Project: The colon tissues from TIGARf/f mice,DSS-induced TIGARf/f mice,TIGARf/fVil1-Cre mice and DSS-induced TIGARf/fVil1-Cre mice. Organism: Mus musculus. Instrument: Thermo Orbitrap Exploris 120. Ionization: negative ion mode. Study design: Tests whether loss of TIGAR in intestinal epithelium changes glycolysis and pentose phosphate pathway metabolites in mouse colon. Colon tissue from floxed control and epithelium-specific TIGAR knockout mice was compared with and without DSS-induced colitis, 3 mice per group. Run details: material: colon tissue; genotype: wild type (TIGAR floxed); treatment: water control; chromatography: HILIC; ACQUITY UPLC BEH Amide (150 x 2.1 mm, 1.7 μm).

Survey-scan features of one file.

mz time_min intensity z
133.0143 7.92 1.9e5 1
116.9286 7.93 4.9e5 -
101.0244 7.93 2.4e5 -
200.9451 7.93 2.7e5 -
282.9482 7.93 1.8e5 -
260.8733 7.93 1.5e5 1
71.0139 7.93 1.2e5 -
120.0316 7.94 3.2e5 -
119.9470 7.97 1.7e5 -
119.0170 7.97 3.3e5 -
143.9915 7.98 4.1e5 -
132.0303 7.99 1.2e5 -
677.1125 8.00 2.4e5 1
119.9470 8.00 1.7e5 -
565.0478 8.01 7.4e5 1
555.0647 8.01 2.4e5 1
445.0528 8.01 1.9e5 1
587.0298 8.01 1.7e5 1
563.1235 8.01 1.4e5 -
116.9725 8.04 1.3e5 -
118.9926 8.06 1.2e5 -
133.0143 8.07 2.1e5 1
337.0825 8.07 2.1e5 1
210.0285 8.08 2.7e5 -
96.9696 8.08 2.5e5 -
78.9590 8.09 8.6e5 -
232.0105 8.09 2.8e5 -
73.0295 8.09 1.2e5 -
116.9286 8.09 3.6e5 -
119.0170 8.09 3.4e5 -
120.9809 8.09 1.2e5 -
89.0244 8.10 2.3e5 -
96.9696 8.10 2.2e5 -
89.0244 8.12 2.4e5 -
580.0586 8.13 1.5e5 1
116.9286 8.13 3.7e5 -
96.9696 8.13 1.9e5 -
119.0170 8.14 3.4e5 -
120.0316 8.15 3.3e5 -
566.1232 8.16 6.4e5 -
120.0316 8.17 3.2e5 -
588.1052 8.17 1.4e5 -
354.0606 8.17 2.5e5 1
119.9470 8.18 1.8e5 -
567.1263 8.18 1.6e5 -
83.0251 8.21 1.6e5 -
120.0316 8.22 3.1e5 -
134.0473 8.23 1.5e5 1
116.9286 8.23 3.4e5 -
120.0316 8.23 3.1e5 -
118.9926 8.26 1.3e5 -
143.9915 8.27 4.2e5 -
120.0316 8.28 3.0e5 -
73.0295 8.28 1.2e5 -
83.0251 8.29 1.6e5 -
116.9286 8.29 3.3e5 -
115.0037 8.29 1.6e5 -
119.0170 8.30 3.4e5 -
115.0037 8.32 1.6e5 -
119.0170 8.33 3.3e5 -
120.0316 8.33 3.1e5 -
115.0037 8.34 1.4e5 -
83.0251 8.34 1.5e5 -
118.9926 8.35 1.2e5 -
115.0037 8.35 1.4e5 -
143.9915 8.36 4.4e5 -
120.0316 8.36 3.1e5 -
119.9470 8.36 1.7e5 -
119.0170 8.39 3.2e5 -
120.0316 8.40 3.1e5 -
143.9915 8.40 4.5e5 -
83.0251 8.40 1.6e5 -
203.1037 8.42 3.0e5 -
73.0295 8.42 1.2e5 -
119.0170 8.44 3.4e5 -
143.9915 8.45 4.5e5 -
118.9925 8.45 1.2e5 -
115.0037 8.45 1.4e5 -
116.9725 8.45 1.3e5 -
73.0295 8.46 1.1e5 -
120.0316 8.47 3.2e5 -
119.0170 8.47 3.2e5 -
115.0037 8.48 1.4e5 -
73.0295 8.48 1.3e5 -
118.9926 8.48 1.3e5 -
119.9470 8.50 1.7e5 -
116.9725 8.50 1.4e5 -
116.9286 8.50 3.4e5 -
118.9926 8.51 1.1e5 -
119.9470 8.52 1.6e5 -
83.0251 8.53 1.6e5 -
118.9926 8.54 1.2e5 -
115.0037 8.55 1.2e5 -
73.0295 8.55 1.2e5 -
143.9915 8.57 4.6e5 -
119.0170 8.57 3.3e5 -
120.0316 8.57 3.1e5 -
119.9470 8.57 1.6e5 -
119.9470 8.60 1.5e5 -
120.0316 8.61 3.0e5 -
